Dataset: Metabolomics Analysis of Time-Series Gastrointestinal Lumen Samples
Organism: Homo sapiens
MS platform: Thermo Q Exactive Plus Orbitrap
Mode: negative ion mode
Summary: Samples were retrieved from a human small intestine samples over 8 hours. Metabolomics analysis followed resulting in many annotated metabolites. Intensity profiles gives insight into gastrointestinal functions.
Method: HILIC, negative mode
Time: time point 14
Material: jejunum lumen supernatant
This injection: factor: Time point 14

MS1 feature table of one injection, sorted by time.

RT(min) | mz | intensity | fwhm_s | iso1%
3.19 | 207.0649 | 7.5e4 | 11 | -
3.20 | 222.0759 | 7.6e4 | 8 | -
3.21 | 127.0384 | 1.1e5 | 6 | -
3.22 | 144.9218 | 5.9e5 | 4 | -
3.22 | 190.0530 | 3.8e5 | 6 | -
3.22 | 111.0071 | 1.0e5 | 1 | -
3.25 | 111.0071 | 1.2e5 | 1 | -
3.25 | 116.9269 | 3.1e5 | 6 | -
3.25 | 227.0549 | 1.6e5 | 16 | 12
3.27 | 112.9840 | 4.1e5 | 16 | -
3.27 | 241.1182 | 2.5e5 | 7 | -
3.27 | 230.9957 | 1.4e5 | 6 | -
3.28 | 264.0867 | 1.9e5 | 10 | 18
3.28 | 153.0177 | 1.8e5 | 9 | 9
3.28 | 167.0334 | 1.2e5 | 10 | -
3.28 | 111.0071 | 1.2e5 | 12 | -
3.28 | 183.0648 | 4.7e5 | 6 | 9
3.30 | 177.0390 | 1.8e5 | 6 | 8
3.30 | 445.2063 | 9.7e4 | 6 | -
3.31 | 144.9218 | 5.6e5 | 6 | -
3.31 | 213.0158 | 2.0e5 | 6 | -
3.32 | 269.0922 | 9.0e4 | 11 | -
3.34 | 269.0424 | 1.0e5 | 9 | -
3.34 | 152.0337 | 4.7e5 | 2 | -
3.35 | 233.0655 | 3.3e5 | 8 | -
3.35 | 101.9321 | 2.1e5 | 1 | -
3.36 | 236.1128 | 1.1e5 | 6 | -
3.37 | 65.0129 | 2.3e5 | 2 | -
3.37 | 153.0402 | 2.5e5 | 6 | -
3.37 | 240.1383 | 1.8e5 | 6 | -
3.38 | 165.0402 | 4.6e5 | 9 | -
3.38 | 112.9839 | 4.1e5 | 3 | -
3.38 | 197.0495 | 2.1e5 | 6 | -
3.38 | 200.0551 | 1.4e5 | 16 | 9
3.38 | 108.0438 | 1.0e5 | 6 | -
3.39 | 226.1185 | 8.7e4 | 10 | -
3.40 | 61.9868 | 3.7e5 | 3 | -
3.40 | 101.0228 | 3.5e5 | 6 | 8
3.40 | 275.1027 | 7.4e4 | 6 | -
3.40 | 65.0129 | 2.3e5 | 4 | -
3.44 | 295.1021 | 8.2e4 | 6 | -
3.45 | 65.0129 | 1.9e5 | 1 | -
3.46 | 143.0333 | 2.5e5 | 8 | 8
3.46 | 160.0600 | 7.5e4 | 4 | -
3.46 | 317.1129 | 8.3e4 | 11 | -
3.47 | 85.0279 | 5.5e5 | 5 | 6
3.47 | 170.0443 | 2.9e5 | 7 | -
3.47 | 101.9321 | 2.5e5 | 7 | -
3.47 | 213.0158 | 2.0e5 | 5 | -
3.47 | 84.0075 | 1.8e5 | 7 | -
3.48 | 293.0657 | 1.1e5 | 15 | -
3.48 | 282.0609 | 8.0e4 | 8 | -
3.48 | 173.0804 | 7.8e4 | 7 | -
3.48 | 188.0914 | 2.4e5 | 8 | -
3.49 | 111.0071 | 8.9e4 | 1 | -
3.49 | 116.9269 | 3.2e5 | 8 | -
3.49 | 144.9218 | 5.7e5 | 5 | -
3.49 | 112.9840 | 4.2e5 | 7 | -
3.49 | 132.8662 | 2.6e5 | 4 | -
3.50 | 101.9321 | 2.8e5 | 2 | -
3.50 | 211.0599 | 2.3e5 | 12 | 21
3.50 | 223.0599 | 1.5e5 | 11 | -
3.51 | 65.0129 | 2.5e5 | 3 | -
3.51 | 169.0491 | 1.3e5 | 11 | -
3.51 | 300.0562 | 1.2e5 | 6 | 12
3.51 | 144.9218 | 6.0e5 | 7 | 2
3.51 | 132.8662 | 2.5e5 | 3 | -
3.51 | 111.0071 | 9.7e4 | 3 | -
3.51 | 326.0717 | 7.8e4 | 6 | -
3.52 | 61.9868 | 3.4e5 | 3 | -
3.52 | 116.9271 | 3.2e5 | 2 | -
3.52 | 171.0284 | 1.1e5 | 5 | -
3.52 | 263.0762 | 9.6e4 | 6 | -
3.53 | 301.0497 | 3.1e5 | 6 | -
3.53 | 314.0719 | 1.3e5 | 7 | -
3.53 | 240.0503 | 9.1e4 | 5 | -
3.53 | 112.9840 | 4.5e5 | 4 | -
3.53 | 61.9868 | 3.7e5 | 7 | -
3.53 | 217.0163 | 1.3e5 | 9 | -
3.54 | 65.0129 | 2.2e5 | 1 | -
3.54 | 325.1019 | 1.1e5 | 7 | -
3.54 | 116.9269 | 3.2e5 | 21 | -
3.55 | 324.1005 | 5.7e5 | 7 | -
3.55 | 213.0392 | 1.5e5 | 8 | -
3.55 | 253.0013 | 3.1e5 | 8 | -
3.55 | 181.0128 | 1.2e5 | 10 | -
3.55 | 111.0071 | 9.7e4 | 2 | -
3.55 | 295.0812 | 8.6e4 | 14 | -
3.56 | 61.9868 | 3.8e5 | 3 | -
3.56 | 315.0654 | 3.6e5 | 7 | -
3.56 | 277.0918 | 1.8e5 | 8 | 12
3.56 | 340.0873 | 1.0e5 | 7 | 15
3.56 | 84.0075 | 1.8e5 | 3 | -
3.56 | 132.8662 | 2.4e5 | 2 | -
3.57 | 218.1021 | 5.6e5 | 5 | 9
3.59 | 65.0129 | 2.7e5 | 8 | -
3.59 | 515.3029 | 1.4e5 | 12 | 31
3.59 | 169.0127 | 1.3e5 | 6 | -
3.60 | 101.9321 | 2.8e5 | 27 | -
3.61 | 61.9869 | 3.3e5 | 1 | -
3.62 | 243.0630 | 3.3e5 | 5 | 10
3.62 | 254.0427 | 9.2e4 | 7 | -
3.62 | 132.8662 | 2.4e5 | 2 | -
3.62 | 236.0917 | 2.0e5 | 11 | 15
3.62 | 155.0334 | 9.7e4 | 12 | -
3.64 | 257.0657 | 3.5e5 | 9 | 14
3.64 | 243.1339 | 3.4e5 | 9 | -
3.64 | 218.0657 | 7.6e4 | 6 | -
3.65 | 279.1107 | 8.0e4 | 8 | -
3.65 | 132.8662 | 2.3e5 | 2 | -
3.65 | 84.0075 | 2.1e5 | 16 | -
3.69 | 65.0129 | 2.5e5 | 6 | -
3.69 | 61.9868 | 3.3e5 | 1 | -
3.69 | 183.0648 | 2.5e5 | 7 | 12
3.69 | 132.8662 | 2.1e5 | 2 | -
3.70 | 239.0549 | 1.7e5 | 8 | 14
3.70 | 409.1126 | 8.0e4 | 46 | 24
3.72 | 112.9841 | 3.7e5 | 1 | -
3.72 | 132.8662 | 2.2e5 | 2 | -
3.73 | 159.0647 | 1.1e5 | 6 | -
3.73 | 215.0549 | 9.5e4 | 9 | -
3.73 | 159.0284 | 8.2e4 | 7 | -
3.73 | 144.9218 | 6.1e5 | 4 | -
3.73 | 197.0442 | 5.9e5 | 7 | 11
3.73 | 173.0440 | 3.3e5 | 6 | -
3.73 | 222.9906 | 1.2e5 | 10 | -
3.74 | 115.0384 | 1.5e5 | 2 | -
3.75 | 115.0384 | 1.6e5 | 4 | 7
3.77 | 112.9841 | 3.6e5 | 1 | -
3.78 | 93.0442 | 7.8e4 | 6 | -
3.78 | 170.0444 | 1.1e5 | 8 | -
3.78 | 137.0340 | 3.8e5 | 6 | 7
3.80 | 285.0606 | 1.0e5 | 8 | -
3.80 | 255.0864 | 9.0e4 | 12 | -
3.81 | 85.0027 | 9.5e4 | 52 | -
3.83 | 65.0129 | 2.5e5 | 6 | -
3.83 | 132.8662 | 2.1e5 | 2 | -
3.83 | 116.9192 | 1.3e5 | 103 | 10
3.83 | 244.0815 | 2.5e5 | 11 | -
3.83 | 156.0650 | 2.0e5 | 7 | -
3.83 | 482.2663 | 1.5e5 | 18 | 28
3.83 | 431.1907 | 1.1e5 | 7 | 26
3.86 | 89.0228 | 3.7e5 | 40 | -
3.87 | 116.9269 | 2.7e5 | 1 | -
3.87 | 65.0129 | 2.2e5 | 1 | -
3.88 | 132.8662 | 2.0e5 | 2 | -
3.88 | 271.0814 | 1.0e5 | 9 | -
3.89 | 144.9218 | 5.9e5 | 3 | -
3.90 | 269.0658 | 2.2e5 | 12 | -
3.90 | 65.0129 | 2.2e5 | 5 | -
3.91 | 132.8662 | 2.0e5 | 2 | -
3.93 | 116.9269 | 3.0e5 | 7 | -
3.94 | 199.0598 | 1.3e5 | 16 | -
3.94 | 195.0285 | 9.3e4 | 9 | -
3.94 | 227.1025 | 1.1e5 | 7 | 12
3.95 | 132.8662 | 2.0e5 | 2 | -
3.98 | 112.9840 | 4.2e5 | 6 | -
3.98 | 168.0287 | 3.3e5 | 7 | 9
3.98 | 140.0085 | 2.7e5 | 8 | -
3.98 | 198.0758 | 2.0e5 | 7 | -
3.99 | 65.0129 | 2.3e5 | 4 | -
3.99 | 84.0075 | 1.5e5 | 1 | -
4.00 | 101.9321 | 2.6e5 | 7 | -
4.01 | 253.0707 | 3.0e5 | 12 | -
4.01 | 132.8662 | 2.3e5 | 5 | -
4.03 | 134.8930 | 1.7e5 | 56 | -
4.03 | 153.0177 | 1.3e5 | 9 | -
4.03 | 185.0553 | 8.4e4 | 8 | -
4.03 | 65.0129 | 1.8e5 | 2 | -
4.04 | 117.0177 | 5.9e5 | 1 | -
4.04 | 116.9192 | 1.3e5 | 7 | -
4.05 | 137.0228 | 1.3e5 | 56 | -
4.05 | 122.0231 | 8.2e4 | 9 | -
4.06 | 112.9840 | 4.7e5 | 6 | -
4.06 | 239.0549 | 2.6e5 | 10 | -
4.07 | 223.0712 | 1.2e5 | 8 | -
4.07 | 65.0129 | 2.5e5 | 2 | -
4.07 | 132.8662 | 2.1e5 | 2 | -
4.09 | 220.0602 | 3.2e5 | 8 | 16
4.09 | 73.0279 | 2.0e5 | 2 | -
4.09 | 65.0129 | 2.4e5 | 1 | -
4.11 | 73.0279 | 2.3e5 | 1 | -
4.11 | 101.9321 | 2.6e5 | 13 | -
4.12 | 99.0072 | 1.5e5 | 7 | -
4.12 | 155.0334 | 3.1e5 | 7 | 8
4.12 | 73.0279 | 2.3e5 | 3 | -
4.14 | 144.9218 | 5.8e5 | 2 | -
4.14 | 116.9269 | 3.0e5 | 6 | -
4.15 | 132.8662 | 2.3e5 | 4 | -
4.15 | 137.0228 | 1.3e5 | 39 | -
4.15 | 274.0590 | 4.1e5 | 11 | -
4.15 | 84.0075 | 1.3e5 | 23 | -
4.15 | 65.0129 | 2.2e5 | 3 | -
4.17 | 197.0303 | 2.0e5 | 6 | -
4.17 | 169.0491 | 4.7e5 | 7 | 11
4.17 | 276.0560 | 1.3e5 | 11 | 13
4.17 | 299.0527 | 8.1e4 | 7 | -
4.19 | 65.0129 | 2.3e5 | 2 | -
4.19 | 144.9218 | 5.7e5 | 8 | -
4.19 | 116.9269 | 3.2e5 | 2 | -
